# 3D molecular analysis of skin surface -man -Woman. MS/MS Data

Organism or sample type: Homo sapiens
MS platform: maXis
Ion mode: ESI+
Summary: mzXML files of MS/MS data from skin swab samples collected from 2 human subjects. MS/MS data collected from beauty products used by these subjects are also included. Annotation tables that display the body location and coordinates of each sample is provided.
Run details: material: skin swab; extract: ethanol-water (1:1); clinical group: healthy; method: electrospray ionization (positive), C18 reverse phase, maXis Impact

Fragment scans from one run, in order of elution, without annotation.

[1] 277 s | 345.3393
99.0777,541 | 107.0857,612 | 117.9015,612 | 163.1154,553 | 183.0898,576 | 226.2161,1000 | 247.1128,553 | 280.1518,541 | 281.1386,600 | 300.1418,671 | 309.1448,553 | 327.1717,612 | 329.2050,541 | 337.0980,541

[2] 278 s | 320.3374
123.0760,702 | 172.1011,719 | 195.0934,737 | 196.9853,790 | 202.0619,754 | 207.1343,825 | 259.1242,754 | 269.1468,754 | 291.1293,1000 | 291.1837,947 | 297.1258,790 | 300.0143,877 | 302.1379,754 | 318.1864,842

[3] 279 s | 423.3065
123.0805,240 | 187.1512,276 | 213.0415,276 | 246.1190,250 | 259.0922,312 | 279.0338,281 | 309.1765,260 | 310.1183,312 | 336.0611,328 | 382.6650,292 | 403.2878,297 | 421.2166,276 | 421.2534,391 | 421.2957,1000

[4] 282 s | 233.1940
174.0306,639 | 190.9656,667 | 191.1251,625 | 197.1503,708 | 199.0044,583 | 200.1225,694 | 200.1415,972 | 202.0761,764 | 202.1186,1000 | 209.1355,611 | 211.0739,708 | 219.1438,681 | 223.0825,764 | 231.2435,653

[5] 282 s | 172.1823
114.0951,727 | 125.9897,672 | 130.0107,455 | 131.0110,1000 | 131.9649,909 | 136.1003,836 | 140.1039,782 | 142.1180,1000 | 143.1257,655 | 159.0768,963 | 170.1565,836

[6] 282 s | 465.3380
144.0748,726 | 146.0882,571 | 161.0962,571 | 171.0973,548 | 193.0531,607 | 221.1369,619 | 233.1492,1000 | 311.1216,548 | 367.1375,560 | 380.1118,643 | 408.2266,583 | 417.8320,655 | 439.1984,583 | 463.2232,560

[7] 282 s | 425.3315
123.0783,464 | 225.1053,488 | 227.1611,500 | 251.1650,536 | 275.1184,500 | 306.2755,595 | 330.1302,524 | 341.0778,583 | 341.2285,690 | 365.2848,786 | 407.2461,631 | 413.7052,631 | 422.2695,1000 | 423.2890,512

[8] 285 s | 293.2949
82.9161,570 | 113.0664,581 | 118.9192,686 | 151.1095,593 | 160.1340,558 | 171.1312,558 | 177.1659,558 | 188.0233,558 | 211.0738,1000 | 249.1032,616 | 264.1909,570 | 273.1873,605 | 273.2630,581 | 278.2198,756

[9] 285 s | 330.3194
93.0706,724 | 181.0650,758 | 195.0989,621 | 221.1853,1000 | 239.2430,965 | 241.2665,724 | 261.1334,862 | 266.0907,810 | 269.0423,706 | 269.0717,638 | 283.1173,828 | 299.1152,896 | 315.2559,655 | 319.6633,793

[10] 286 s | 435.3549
109.0132,359 | 133.0805,352 | 143.1042,390 | 155.1457,340 | 177.1184,327 | 199.1616,308 | 273.1809,327 | 305.1689,340 | 322.1983,340 | 332.8077,352 | 353.1982,308 | 354.0402,378 | 415.2239,478 | 433.2548,1000

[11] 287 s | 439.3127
132.0381,480 | 157.0977,500 | 183.1008,530 | 252.1343,480 | 277.0663,510 | 287.1064,520 | 311.0831,460 | 335.9520,500 | 359.1399,440 | 363.6760,560 | 378.2713,440 | 418.7806,600 | 437.2493,1000 | 437.3073,480

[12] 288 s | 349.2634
99.0421,738 | 100.0488,677 | 163.9784,738 | 218.1729,677 | 235.1365,677 | 245.9258,692 | 287.1989,723 | 288.1999,708 | 289.1534,815 | 301.0876,646 | 305.1135,862 | 315.1892,738 | 321.1884,1000 | 347.2178,784

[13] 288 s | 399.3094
125.1157,374 | 197.1224,383 | 227.1223,1000 | 247.1632,487 | 256.1825,452 | 258.1100,400 | 295.0545,461 | 312.1511,391 | 331.6943,383 | 342.2331,383 | 350.0600,391 | 359.2229,496 | 361.2742,487 | 397.1968,443

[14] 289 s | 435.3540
120.0460,317 | 167.0659,262 | 239.0861,338 | 265.1169,290 | 279.2365,276 | 313.2064,262 | 353.0222,331 | 353.1942,310 | 375.1885,338 | 385.2425,345 | 415.2521,310 | 433.2495,1000 | 433.2552,462 | 435.3571,290

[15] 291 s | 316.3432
118.0916,61 | 124.0891,53 | 165.1115,53 | 197.1881,70 | 214.2258,52 | 250.2511,181 | 251.2025,55 | 252.2688,52 | 278.2386,55 | 279.1863,73 | 280.2623,1000 | 281.2624,316 | 282.2701,73 | 298.2727,135

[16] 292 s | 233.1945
76.9742,679 | 107.0851,572 | 119.0820,607 | 123.0803,732 | 150.0593,1000 | 160.1325,554 | 190.9653,661 | 192.9754,679 | 203.1976,750 | 209.0172,786 | 211.1343,143 | 228.1306,572 | 231.0858,964 | 231.1312,554

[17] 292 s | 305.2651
81.9332,574 | 115.0706,787 | 149.0956,574 | 195.0960,590 | 215.0707,1000 | 244.9930,836 | 247.0813,820 | 262.1375,607 | 279.1166,721 | 283.1641,836 | 285.2019,656 | 299.8796,787 | 303.2733,754 | 303.3010,623

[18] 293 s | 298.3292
109.1005,89 | 135.0438,104 | 137.1331,102 | 187.1106,98 | 197.1904,228 | 207.2061,95 | 219.2000,93 | 240.2338,95 | 250.2475,87 | 251.2535,193 | 268.2662,87 | 280.2603,1000 | 281.2722,165 | 288.1459,113

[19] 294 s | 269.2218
122.8643,178 | 143.1091,178 | 161.0938,81 | 169.1173,222 | 175.1114,162 | 217.1453,249 | 223.1282,1000 | 235.8022,65 | 235.8266,92 | 243.9916,135 | 244.1315,341 | 267.1586,427 | 267.2426,189

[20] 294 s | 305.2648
127.9361,1000 | 151.0070,661 | 157.0878,857 | 187.1487,768 | 195.1687,875 | 228.0800,929 | 249.0753,661 | 254.8783,643 | 269.1765,661 | 272.8688,875 | 282.7195,696 | 289.1659,857 | 303.1180,875 | 305.2665,679

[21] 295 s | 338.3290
109.1007,563 | 112.9969,738 | 134.9953,675 | 151.0047,663 | 213.0420,625 | 223.1364,625 | 247.7238,550 | 260.0867,825 | 275.1949,638 | 279.0776,563 | 293.1198,700 | 295.1915,563 | 319.2835,675 | 336.2237,1000

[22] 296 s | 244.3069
131.0795,893 | 158.0595,1000 | 161.1291,464 | 175.1299,571 | 177.8795,625 | 183.0954,768 | 197.1532,589 | 209.1529,732 | 239.9951,911

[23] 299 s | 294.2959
81.0208,522 | 102.0935,556 | 135.0760,489 | 149.1249,534 | 159.9640,567 | 160.1312,723 | 171.0272,545 | 177.1210,500 | 177.1792,556 | 237.0841,945 | 255.2326,534 | 275.1611,534 | 277.2145,1000 | 282.8898,556

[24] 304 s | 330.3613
106.9515,156 | 121.1016,187 | 168.1043,168 | 187.1432,150 | 192.1501,187 | 210.9642,162 | 264.2587,181 | 265.2630,181 | 277.2683,165 | 293.1671,174 | 294.2784,1000 | 295.2791,358 | 312.2859,234 | 324.7074,171

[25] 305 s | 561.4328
212.1480,583 | 235.8144,641 | 268.1588,583 | 293.2114,525 | 320.1691,641 | 359.1399,505 | 370.2060,544 | 373.2062,699 | 388.2304,748 | 452.2776,573 | 463.2883,699 | 489.7725,583 | 525.2882,1000 | 559.3289,806

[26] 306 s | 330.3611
138.0131,80 | 151.1196,90 | 155.1013,80 | 163.0319,82 | 228.2334,82 | 262.2494,83 | 276.2663,137 | 277.2537,90 | 283.2954,82 | 292.2596,172 | 294.2773,1000 | 295.2788,313 | 312.2533,82 | 312.2896,225

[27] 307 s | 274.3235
107.0894,112 | 109.1054,121 | 156.9830,125 | 165.1297,106 | 172.0960,112 | 221.2198,151 | 223.0974,134 | 226.1276,112 | 238.2470,125 | 244.1159,127 | 255.1610,112 | 256.2611,1000 | 257.2636,233 | 272.2902,119

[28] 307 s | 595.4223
114.0527,402 | 133.0921,449 | 143.0710,520 | 149.0691,527 | 157.1276,402 | 265.1477,472 | 293.1705,386 | 313.0940,441 | 318.0822,394 | 327.0892,425 | 445.2373,409 | 550.2859,378 | 586.2695,386 | 593.3289,1000

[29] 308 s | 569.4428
126.0545,331 | 147.0810,301 | 221.0541,307 | 309.1765,288 | 351.2151,564 | 353.2282,417 | 397.1769,356 | 409.2175,411 | 428.5126,294 | 451.2525,343 | 502.4537,350 | 566.3199,374 | 566.3737,307 | 567.3425,1000

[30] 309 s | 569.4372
155.0961,542 | 192.0975,542 | 239.0893,533 | 318.0111,439 | 325.2883,570 | 362.2009,542 | 380.2359,654 | 400.1846,542 | 472.3528,495 | 492.3519,430 | 535.1859,449 | 566.6038,616 | 567.2648,449 | 567.3466,1000

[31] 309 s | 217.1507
113.0030,461 | 114.1249,372 | 134.9743,179 | 135.9702,821 | 161.0885,449 | 162.0954,205 | 174.9886,1000 | 179.0357,667 | 179.0623,103 | 204.1038,436

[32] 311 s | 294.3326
127.0238,552 | 160.1306,689 | 178.0706,632 | 198.0931,574 | 210.1123,563 | 210.2393,471 | 231.1377,678 | 239.0679,483 | 246.0974,621 | 246.1567,494 | 258.1963,483 | 279.1978,1000 | 279.2235,609 | 286.1528,506

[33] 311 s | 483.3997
101.0605,729 | 118.9758,886 | 123.0409,743 | 159.1134,929 | 243.1096,800 | 259.1630,786 | 259.2046,743 | 267.2536,800 | 295.2266,1000 | 336.6892,743 | 379.1194,871 | 449.8009,786 | 472.7555,972 | 481.2346,986

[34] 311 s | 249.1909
134.9998,517 | 146.9989,1000 | 160.1379,550 | 173.1550,650 | 196.0538,867 | 206.0990,517 | 221.1101,983 | 228.1251,884 | 228.2874,100 | 230.1857,483 | 231.1771,700 | 247.1303,750

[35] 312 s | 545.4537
143.1067,649 | 181.1189,757 | 286.2337,689 | 293.2054,716 | 315.9811,689 | 352.2790,676 | 359.9890,676 | 371.2483,689 | 376.9372,662 | 426.7719,757 | 457.1984,757 | 529.3051,851 | 538.7787,770 | 543.3257,1000

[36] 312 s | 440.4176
124.0805,750 | 130.9997,625 | 182.9500,889 | 194.8630,750 | 226.1516,708 | 230.1525,680 | 250.1066,764 | 272.1230,680 | 285.1270,667 | 306.2722,708 | 355.0071,722 | 374.2413,695 | 395.1015,764 | 407.2946,1000

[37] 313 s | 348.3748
107.0874,694 | 251.0855,833 | 255.2182,945 | 259.0956,764 | 263.1475,736 | 266.1583,736 | 285.0699,708 | 286.1461,722 | 299.0674,764 | 311.2199,848 | 318.1781,778 | 326.6610,1000 | 329.2294,708 | 330.2983,945

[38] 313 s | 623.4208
167.1226,300 | 175.0929,338 | 209.0464,312 | 270.8966,419 | 364.2150,287 | 458.6737,331 | 471.8342,287 | 476.1929,381 | 495.2931,306 | 596.2571,294 | 620.3754,425 | 620.4795,331 | 621.3547,425 | 621.4074,1000

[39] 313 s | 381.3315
92.8693,657 | 99.0441,726 | 109.1067,617 | 178.0387,589 | 183.9850,562 | 244.1936,603 | 247.1975,603 | 302.1624,890 | 305.9865,712 | 317.2097,699 | 325.1952,630 | 343.2277,603 | 361.2284,575 | 379.2095,1000

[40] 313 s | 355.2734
208.8651,651 | 217.1599,712 | 246.0911,1000 | 249.2198,697 | 269.2646,758 | 282.9670,606 | 293.1398,606 | 313.2137,773 | 332.6663,758 | 336.1815,667 | 339.3491,667 | 346.7206,894 | 347.1914,667 | 353.2294,818

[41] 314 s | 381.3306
109.0984,603 | 125.0778,685 | 179.0997,562 | 204.1778,1000 | 281.0987,671 | 291.1295,630 | 297.1432,616 | 326.2007,630 | 327.3699,781 | 329.2233,616 | 363.2433,671 | 365.2275,644 | 379.2007,699 | 379.2394,1000

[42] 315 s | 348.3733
119.0865,470 | 263.1635,626 | 268.2564,674 | 274.1357,518 | 275.1119,1000 | 278.2632,494 | 305.0438,446 | 310.2482,518 | 330.3013,626 | 331.1912,434 | 332.9239,421 | 333.2399,650 | 346.1279,518 | 346.6761,518

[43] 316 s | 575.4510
125.1000,346 | 157.1076,251 | 193.7838,268 | 227.1250,576 | 245.1388,281 | 387.2351,883 | 389.2608,251 | 397.2186,277 | 399.2484,377 | 415.2327,1000 | 460.1921,260 | 540.3168,563 | 557.3304,610 | 573.3197,312

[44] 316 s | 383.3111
188.1026,429 | 194.1219,293 | 202.9938,384 | 245.0744,263 | 259.9355,316 | 278.1404,451 | 293.8659,331 | 312.2037,271 | 331.1181,271 | 363.2623,286 | 367.1986,278 | 372.1574,323 | 381.2191,368 | 381.2615,1000

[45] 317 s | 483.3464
133.1013,725 | 137.0609,696 | 190.1280,739 | 223.1362,754 | 239.1327,899 | 273.1780,942 | 349.2081,797 | 351.1632,681 | 411.7286,739 | 415.2817,710 | 445.2334,855 | 468.4516,739 | 481.2470,1000 | 483.3535,812

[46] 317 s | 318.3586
109.0985,176 | 165.1605,176 | 173.1341,213 | 192.1447,232 | 205.1403,218 | 235.1671,171 | 237.1151,213 | 259.1631,194 | 262.2252,185 | 264.2626,190 | 265.1659,185 | 282.2740,185 | 300.2910,1000 | 301.2915,181

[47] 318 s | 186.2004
88.9288,1000 | 114.0931,653 | 129.8248,187 | 130.0789,773 | 130.1584,200 | 141.1046,573 | 142.1209,680 | 147.9294,533 | 166.9864,667 | 168.1431,440 | 170.1514,480 | 171.1393,466

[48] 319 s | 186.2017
100.9306,367 | 114.0868,617 | 114.9514,784 | 128.1055,1000 | 132.9912,767 | 140.1017,333

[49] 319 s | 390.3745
149.0401,930 | 180.1107,912 | 260.1509,895 | 268.2698,930 | 280.1956,860 | 296.3346,790 | 306.1784,982 | 358.1528,1000 | 372.2501,912 | 374.6839,912 | 376.2153,825 | 379.7167,825 | 388.2137,1000 | 388.3430,965

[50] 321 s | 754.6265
209.1241,41 | 277.1623,46 | 286.3178,48 | 318.2940,74 | 383.1443,40 | 403.1763,41 | 437.1931,1000 | 438.1967,212 | 439.2037,160 | 440.2084,73 | 695.3577,40 | 735.4128,43 | 743.9318,52 | 751.3539,44

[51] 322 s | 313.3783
139.0788,211 | 161.1012,188 | 169.1922,248 | 175.1508,225 | 187.2030,202 | 213.0765,206 | 221.0304,174 | 226.1006,197 | 255.1514,211 | 266.2167,257 | 268.2630,1000 | 269.2697,216 | 294.2925,206 | 311.2234,211

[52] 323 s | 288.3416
106.0859,117 | 156.0742,151 | 203.0363,120 | 217.0719,122 | 217.9113,122 | 233.0963,134 | 240.2628,115 | 252.2662,217 | 254.2781,115 | 259.1436,122 | 268.2565,122 | 270.2772,1000 | 272.1525,112 | 275.2704,129

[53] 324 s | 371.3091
94.8744,60 | 141.0005,69 | 199.0044,63 | 238.8033,68 | 268.2612,1000 | 269.2665,164 | 271.2668,60 | 327.1710,64 | 335.1536,75 | 341.1514,79 | 343.1834,64 | 369.2091,63 | 369.2580,238 | 369.7007,69

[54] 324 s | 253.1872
133.1004,966 | 147.0690,1000 | 167.8748,763 | 176.9755,576 | 191.1748,915 | 198.0960,763 | 209.9884,576 | 215.9768,966 | 229.1091,797 | 233.1268,593 | 241.0629,627 | 251.0895,644 | 251.1179,610 | 251.1929,864

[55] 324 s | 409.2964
113.0941,608 | 198.0064,565 | 248.0870,435 | 276.0569,576 | 295.0579,630 | 327.2369,630 | 332.1766,478 | 339.2466,445 | 363.0312,445 | 371.2062,435 | 385.1180,456 | 389.2767,533 | 407.2433,1000 | 407.2986,554

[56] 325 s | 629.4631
110.0692,515 | 161.0634,524 | 256.1762,534 | 257.1199,495 | 288.2861,1000 | 329.8774,592 | 331.1908,641 | 387.1789,515 | 441.2463,602 | 457.3380,515 | 500.2394,543 | 541.3177,524 | 606.5010,612 | 626.7465,757

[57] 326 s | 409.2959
76.9779,768 | 143.0854,696 | 207.1720,739 | 209.1388,1000 | 245.0624,623 | 247.1604,667 | 258.8174,768 | 265.9412,594 | 291.1877,711 | 309.2085,681 | 331.2201,667 | 345.2276,638 | 352.9932,754 | 356.1446,652

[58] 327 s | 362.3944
85.0591,487 | 95.0840,662 | 163.0751,738 | 168.9776,525 | 235.0847,600 | 237.1458,525 | 250.1508,587 | 276.1761,637 | 280.1589,650 | 299.2053,550 | 326.2910,525 | 344.3180,1000 | 354.2241,625 | 360.3215,525

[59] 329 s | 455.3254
183.1385,924 | 209.0263,1000 | 239.1264,981 | 265.0719,811 | 285.2380,773 | 307.2202,887 | 337.1970,792 | 362.1103,773 | 378.1823,868 | 431.1491,849 | 431.7195,962 | 437.3780,792 | 443.2074,773 | 452.2692,1000

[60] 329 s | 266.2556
82.9960,539 | 101.9748,317 | 173.0162,793 | 181.0519,698 | 191.1473,1000 | 205.0775,682 | 205.1174,286 | 205.1659,159 | 205.1915,190 | 205.2457,127 | 206.1647,841 | 211.1030,238 | 213.8849,143 | 221.1104,508

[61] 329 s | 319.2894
119.0822,313 | 156.9905,473 | 168.0759,374 | 222.9964,351 | 223.1540,443 | 228.9916,420 | 250.1349,359 | 251.1620,374 | 259.0540,389 | 264.9779,336 | 271.1522,435 | 301.2180,1000 | 311.2587,366 | 316.3387,313

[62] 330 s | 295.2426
102.0894,491 | 108.0782,360 | 130.0766,421 | 160.1336,1000 | 165.1195,395 | 177.0020,430 | 205.0262,447 | 211.9800,351 | 215.0974,438 | 227.0684,386 | 232.0706,474 | 243.2089,377 | 259.2014,342 | 293.2491,658

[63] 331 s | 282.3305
93.0727,391 | 111.1175,409 | 135.1132,391 | 136.9303,464 | 145.8288,427 | 146.9508,409 | 193.0948,409 | 223.1987,491 | 236.0897,491 | 238.0077,409 | 244.9906,409 | 249.1320,409 | 252.1598,555 | 252.2672,1000

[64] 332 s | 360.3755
132.1022,734 | 153.1618,750 | 179.9158,906 | 187.0154,1000 | 229.1664,766 | 233.0692,766 | 247.1258,813 | 256.2401,969 | 267.1042,719 | 270.2748,860 | 314.1445,703 | 318.0896,734 | 340.1344,703 | 344.2980,734

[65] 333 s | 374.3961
149.0589,685 | 163.1056,331 | 167.0662,346 | 171.1263,323 | 243.0259,354 | 255.2283,1000 | 268.2828,362 | 282.2747,354 | 315.1470,449 | 331.8069,402 | 333.1385,409 | 336.2952,370 | 336.6712,433 | 339.2064,378

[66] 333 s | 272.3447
109.1006,377 | 128.9488,490 | 146.1197,500 | 158.9590,490 | 165.0889,449 | 179.0253,449 | 190.0182,367 | 211.2043,388 | 235.2049,459 | 237.1243,531 | 241.2083,500 | 265.2081,367 | 270.1701,357 | 270.3105,1000

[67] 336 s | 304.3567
91.0582,689 | 105.0338,1000 | 108.0822,741 | 124.9820,638 | 135.1223,741 | 136.1118,931 | 165.1065,759 | 172.0933,689 | 245.1117,707 | 250.2197,586 | 254.2843,621 | 265.7168,896 | 267.0322,845 | 280.1519,862

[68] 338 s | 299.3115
165.1268,177 | 196.8651,177 | 211.1084,206 | 211.2009,165 | 217.1918,143 | 220.9502,217 | 223.1624,162 | 257.2401,169 | 263.1992,143 | 265.2139,169 | 282.2751,1000 | 283.2738,162 | 283.2940,312 | 284.2904,327

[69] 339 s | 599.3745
97.0989,626 | 197.1249,467 | 211.0824,495 | 297.1738,467 | 311.1318,551 | 337.1034,533 | 337.2738,1000 | 338.2749,467 | 357.7002,467 | 377.1260,477 | 396.2450,533 | 443.2318,458 | 567.3674,551 | 597.3192,570

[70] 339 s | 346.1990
124.0892,710 | 125.0932,605 | 153.0532,579 | 203.1148,763 | 227.0410,1000 | 241.1429,579 | 255.2370,460 | 305.1091,540 | 308.1064,513 | 308.2042,487 | 308.2930,579 | 327.2004,487 | 341.1300,619 | 344.3195,474

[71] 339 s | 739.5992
165.1857,547 | 181.1266,461 | 233.1477,410 | 272.8289,470 | 279.1334,419 | 329.1724,419 | 379.2645,539 | 423.2307,410 | 510.4787,496 | 709.8894,453 | 711.3005,436 | 714.0153,461 | 714.5577,470 | 737.4451,1000

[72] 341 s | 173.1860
97.0637,790 | 105.0278,1000 | 110.0087,88 | 132.0023,737

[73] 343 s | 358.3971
136.0728,207 | 139.0064,246 | 139.1519,216 | 239.2346,194 | 250.0851,237 | 251.1341,228 | 290.2761,336 | 292.3038,302 | 305.1524,194 | 322.3076,1000 | 323.3130,302 | 337.2087,194 | 340.3192,315 | 356.2419,246

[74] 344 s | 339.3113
97.9934,724 | 125.0624,1000 | 127.0756,672 | 151.1099,844 | 165.1248,828 | 193.1115,879 | 195.1300,724 | 243.1099,931 | 247.2073,758 | 266.0581,776 | 277.1726,741 | 279.1927,983 | 324.3314,896 | 337.1047,689

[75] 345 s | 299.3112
133.0991,549 | 162.0552,539 | 200.1124,517 | 210.8344,681 | 223.1959,505 | 254.1135,549 | 254.2820,1000 | 266.2821,626 | 279.2472,561 | 282.2736,725 | 283.2861,780 | 297.1677,561 | 297.2007,912 | 299.3087,527

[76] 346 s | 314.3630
141.0927,265 | 159.0593,192 | 179.1423,192 | 223.0647,248 | 232.9110,222 | 245.2241,192 | 250.2670,197 | 270.2157,197 | 291.1941,192 | 294.1833,205 | 294.2482,231 | 296.2902,1000 | 297.2994,564 | 312.2700,226

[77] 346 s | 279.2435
211.9481,833 | 219.1999,917 | 221.1459,896 | 222.1473,813 | 227.1432,813 | 251.1367,1000 | 258.1643,917 | 261.8481,750 | 262.1316,958

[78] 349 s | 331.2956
115.1116,92 | 185.1371,84 | 215.1795,104 | 223.2138,121 | 234.0730,117 | 255.2315,90 | 265.1014,83 | 269.2455,79 | 270.7792,86 | 271.2010,1000 | 272.2042,263 | 273.2062,94 | 285.1544,86 | 314.9142,79

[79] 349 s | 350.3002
104.1041,280 | 107.0845,369 | 112.1503,293 | 140.0358,1000 | 142.0353,554 | 174.1045,293 | 177.1241,306 | 233.0113,280 | 280.8192,306 | 291.1913,287 | 304.1584,357 | 306.1194,503 | 333.2225,268 | 348.1977,287

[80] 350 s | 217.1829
125.0936,1000 | 131.0067,877 | 155.9899,631 | 199.1294,719 | 200.1320,684

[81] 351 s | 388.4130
191.8277,280 | 197.7910,269 | 211.0772,257 | 251.2348,269 | 268.9059,263 | 269.2460,1000 | 270.2495,400 | 324.3529,274 | 341.2475,240 | 371.9047,246 | 374.1417,269 | 385.9234,263 | 386.3296,423 | 386.3730,251

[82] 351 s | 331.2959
125.0936,183 | 127.0846,217 | 133.0968,166 | 149.1762,183 | 155.1386,179 | 271.1230,187 | 271.2027,1000 | 272.2040,192 | 312.2745,213 | 313.2670,157 | 315.1190,170 | 320.1411,226 | 329.2022,166 | 329.2669,166

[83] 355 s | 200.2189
110.9711,654 | 130.0677,745 | 137.9548,582 | 142.1278,763 | 157.0805,945 | 158.9466,600 | 176.9652,691 | 181.0468,945 | 184.9557,618 | 188.0866,1000 | 198.1467,636

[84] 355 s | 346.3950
211.0831,561 | 253.2229,449 | 258.0593,469 | 269.2423,643 | 272.2122,490 | 287.1979,500 | 289.1573,541 | 297.1164,551 | 310.2909,480 | 314.6989,531 | 328.3259,1000 | 329.3271,837 | 343.0072,520 | 344.3187,704

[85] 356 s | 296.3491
98.9829,543 | 127.1138,458 | 153.0881,483 | 157.0855,382 | 207.1031,424 | 212.9811,474 | 231.1714,407 | 239.1637,364 | 255.2308,407 | 268.1560,432 | 280.7825,373 | 282.3085,407 | 294.2039,1000 | 294.2376,339

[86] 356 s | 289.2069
144.0990,364 | 160.1367,442 | 177.1638,372 | 193.1227,248 | 205.1035,271 | 231.2168,225 | 233.0895,1000 | 234.0913,326 | 255.1870,326 | 258.1009,248 | 263.1964,682 | 265.2082,302 | 273.2244,419

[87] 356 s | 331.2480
87.9017,353 | 105.0687,263 | 126.1017,327 | 128.9716,269 | 209.0439,301 | 219.2092,276 | 247.0979,295 | 253.9455,308 | 271.1035,334 | 289.1516,1000 | 290.1581,353 | 311.3083,301 | 315.0873,282 | 328.3508,372

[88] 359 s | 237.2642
109.1005,451 | 112.0279,520 | 138.1370,520 | 139.1094,412 | 151.1513,647 | 162.0144,500 | 163.0877,412 | 180.9796,314 | 188.0700,471 | 189.0455,490 | 198.1296,353 | 217.1951,1000 | 219.2117,382 | 235.2073,490

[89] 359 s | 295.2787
106.9886,519 | 135.8613,529 | 139.1187,394 | 143.1234,375 | 160.1344,510 | 161.1392,500 | 177.0629,385 | 177.1238,471 | 196.1346,404 | 210.0979,442 | 219.2058,394 | 227.2093,433 | 293.2118,1000 | 293.2394,625

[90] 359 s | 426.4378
176.0739,700 | 193.1168,816 | 223.1004,650 | 264.1557,716 | 267.1853,783 | 271.1522,683 | 298.1768,766 | 302.1763,1000 | 319.9911,700 | 344.6967,783 | 367.2178,750 | 380.1663,966 | 389.3512,716 | 409.2448,800

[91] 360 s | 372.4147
153.0313,461 | 177.1609,344 | 244.1595,469 | 268.2614,359 | 277.1193,383 | 281.2458,383 | 282.2802,539 | 283.2886,352 | 306.3140,406 | 310.1958,359 | 320.2903,367 | 336.3194,1000 | 337.3231,680 | 370.3349,883
